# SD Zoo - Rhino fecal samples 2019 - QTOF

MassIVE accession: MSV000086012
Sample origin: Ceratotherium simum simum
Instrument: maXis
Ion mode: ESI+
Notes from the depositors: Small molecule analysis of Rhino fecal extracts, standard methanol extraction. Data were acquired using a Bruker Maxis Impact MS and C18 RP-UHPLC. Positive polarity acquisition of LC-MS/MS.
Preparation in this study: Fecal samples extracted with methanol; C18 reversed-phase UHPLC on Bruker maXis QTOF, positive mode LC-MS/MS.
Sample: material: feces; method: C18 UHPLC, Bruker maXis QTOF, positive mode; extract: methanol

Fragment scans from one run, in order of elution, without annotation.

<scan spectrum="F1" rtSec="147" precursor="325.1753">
<Mz>101.058 150.095 152.068 164.075 189.103 207.113 208.118 253.092 280.162 325.177</Mz>
<height>77 48 69 49 172 999 85 42 45 472</height>
</scan>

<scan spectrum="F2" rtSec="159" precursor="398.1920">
<Mz>110.071 289.156 316.168 317.162 318.165 334.174 337.178 352.186 353.191 398.190</Mz>
<height>124 67 237 66 48 391 70 999 249 489</height>
</scan>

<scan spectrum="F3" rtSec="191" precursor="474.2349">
<Mz>84.081 123.117 130.084 159.066 203.056 209.115 216.124 260.113 261.116 474.234</Mz>
<height>81 177 132 106 169 89 318 999 128 167</height>
</scan>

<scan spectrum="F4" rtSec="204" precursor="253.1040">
<Mz>91.054 119.059 131.090 143.085 148.076 149.084 206.156 207.157 234.147 236.082</Mz>
<height>71 76 76 84 193 398 999 126 180 81</height>
</scan>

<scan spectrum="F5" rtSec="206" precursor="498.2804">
<Mz>110.071 136.078 156.078 253.142 434.269 452.283 453.282 480.272 496.264 498.282</Mz>
<height>112 84 265 70 149 189 74 231 151 999</height>
</scan>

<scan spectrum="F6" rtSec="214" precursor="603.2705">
<Mz>227.060 245.071 263.081 264.084 415.165 416.169 433.176</Mz>
<height>206 392 568 56 999 196 50</height>
</scan>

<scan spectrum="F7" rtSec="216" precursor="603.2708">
<Mz>227.061 245.071 263.081 264.085 415.165 416.170 417.173 433.175</Mz>
<height>219 423 634 69 999 203 48 69</height>
</scan>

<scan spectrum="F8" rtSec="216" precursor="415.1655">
<Mz>171.032 209.050 227.060 228.065 245.071 246.073 263.081 264.085 412.266 415.166</Mz>
<height>41 149 632 75 999 100 750 106 45 92</height>
</scan>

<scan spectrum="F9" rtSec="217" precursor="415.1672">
<Mz>163.113 209.050 227.060 245.070 263.082 264.081 265.088 283.089 413.266 415.166</Mz>
<height>90 282 372 999 688 94 79 74 124 100</height>
</scan>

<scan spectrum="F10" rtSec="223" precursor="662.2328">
<Mz>267.103 268.106 295.098 296.101 313.108</Mz>
<height>217 42 999 192 104</height>
</scan>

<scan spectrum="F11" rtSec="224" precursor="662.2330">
<Mz>267.102 268.105 295.098 296.101 313.108</Mz>
<height>220 42 999 198 98</height>
</scan>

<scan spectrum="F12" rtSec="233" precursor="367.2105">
<Mz>84.081 125.101 130.087 135.081 152.071 303.191 347.182 349.198 365.196 367.210</Mz>
<height>29 29 50 51 27 27 31 25 205 999</height>
</scan>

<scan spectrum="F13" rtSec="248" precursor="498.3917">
<Mz>114.091 140.145 199.182 247.097 367.295 368.301 373.214 374.218 383.175 498.393</Mz>
<height>70 67 64 50 101 77 259 60 54 999</height>
</scan>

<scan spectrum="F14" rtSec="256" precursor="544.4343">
<Mz>142.124 227.213 244.241 270.219 286.251 508.413 509.419 526.423 527.427 544.434</Mz>
<height>135 48 52 56 62 145 50 129 38 999</height>
</scan>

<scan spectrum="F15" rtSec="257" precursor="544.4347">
<Mz>142.124 227.213 244.239 270.219 286.251 508.412 509.418 526.426 527.429 544.434</Mz>
<height>157 53 80 48 53 154 58 125 38 999</height>
</scan>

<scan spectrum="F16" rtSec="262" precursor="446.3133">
<Mz>101.060 105.070 135.083 136.064 142.088 160.098 161.101 175.073 332.205 402.285</Mz>
<height>106 94 92 364 342 999 161 112 171 130</height>
</scan>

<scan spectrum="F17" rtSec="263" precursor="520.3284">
<Mz>159.084 159.121 161.094 201.128 384.254 402.268 420.277 517.315 518.338 520.328</Mz>
<height>33 33 33 33 35 54 43 53 35 999</height>
</scan>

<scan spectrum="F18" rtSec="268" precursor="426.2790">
<Mz>118.087 126.091 144.103 300.187 301.194 302.196 312.219 393.310 411.322 426.277</Mz>
<height>211 205 394 176 999 351 180 242 431 303</height>
</scan>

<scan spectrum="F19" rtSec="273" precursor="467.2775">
<Mz>112.077 159.119 215.176 301.154 322.244 367.260 423.290 464.313 465.243 465.307</Mz>
<height>385 443 999 670 323 529 708 527 352 452</height>
</scan>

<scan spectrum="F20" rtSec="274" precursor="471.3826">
<Mz>126.129 209.078 215.177 216.185 281.188 301.157 376.284 451.352 469.368 471.381</Mz>
<height>68 78 423 60 63 109 64 57 154 999</height>
</scan>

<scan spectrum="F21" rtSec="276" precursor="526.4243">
<Mz>114.093 140.144 199.181 216.206 331.084 467.386 468.385 524.360 524.410 526.425</Mz>
<height>72 34 120 63 89 45 44 33 93 999</height>
</scan>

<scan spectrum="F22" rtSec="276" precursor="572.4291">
<Mz>230.225 243.184 255.188 494.401 495.399 512.411 536.410 555.295 556.304 572.429</Mz>
<height>190 110 599 396 101 232 200 194 96 999</height>
</scan>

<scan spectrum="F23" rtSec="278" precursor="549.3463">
<Mz>299.177 300.184 301.187 302.193 424.260 425.269 426.275 547.290 547.359 549.348</Mz>
<height>456 999 160 46 97 253 87 55 132 417</height>
</scan>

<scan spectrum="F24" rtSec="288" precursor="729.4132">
<Mz>269.109 287.118 288.120 305.130 306.132 323.140 499.261 500.264 501.264</Mz>
<height>103 171 42 490 53 41 999 258 62</height>
</scan>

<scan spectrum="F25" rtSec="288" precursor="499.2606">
<Mz>251.099 269.108 270.111 287.118 288.124 305.130 306.133 323.140 386.272 499.259</Mz>
<height>99 373 48 596 91 999 137 120 81 122</height>
</scan>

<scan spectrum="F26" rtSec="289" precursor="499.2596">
<Mz>123.040 269.106 287.119 305.128 306.136 323.138 386.275 497.346 497.407 499.264</Mz>
<height>135 541 869 999 125 101 136 105 127 231</height>
</scan>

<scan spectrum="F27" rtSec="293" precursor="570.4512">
<Mz>142.124 216.209 394.298 395.300 412.310 413.305 552.440 553.444 554.440 570.451</Mz>
<height>100 54 776 156 130 52 898 367 59 999</height>
</scan>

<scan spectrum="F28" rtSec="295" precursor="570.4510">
<Mz>155.120 255.187 394.297 395.302 412.310 550.429 552.438 553.445 568.434 570.451</Mz>
<height>69 240 846 164 178 63 819 276 68 999</height>
</scan>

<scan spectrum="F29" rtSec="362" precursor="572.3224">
<Mz>123.042 299.266 482.229 509.250 510.260 541.285 569.280 569.392 570.284 572.315</Mz>
<height>80 103 65 100 83 140 999 118 781 66</height>
</scan>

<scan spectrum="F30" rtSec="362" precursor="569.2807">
<Mz>123.044 299.258 311.149 323.150 509.263 538.267 541.288 567.262 567.354 569.280</Mz>
<height>60 80 48 41 114 42 47 49 50 999</height>
</scan>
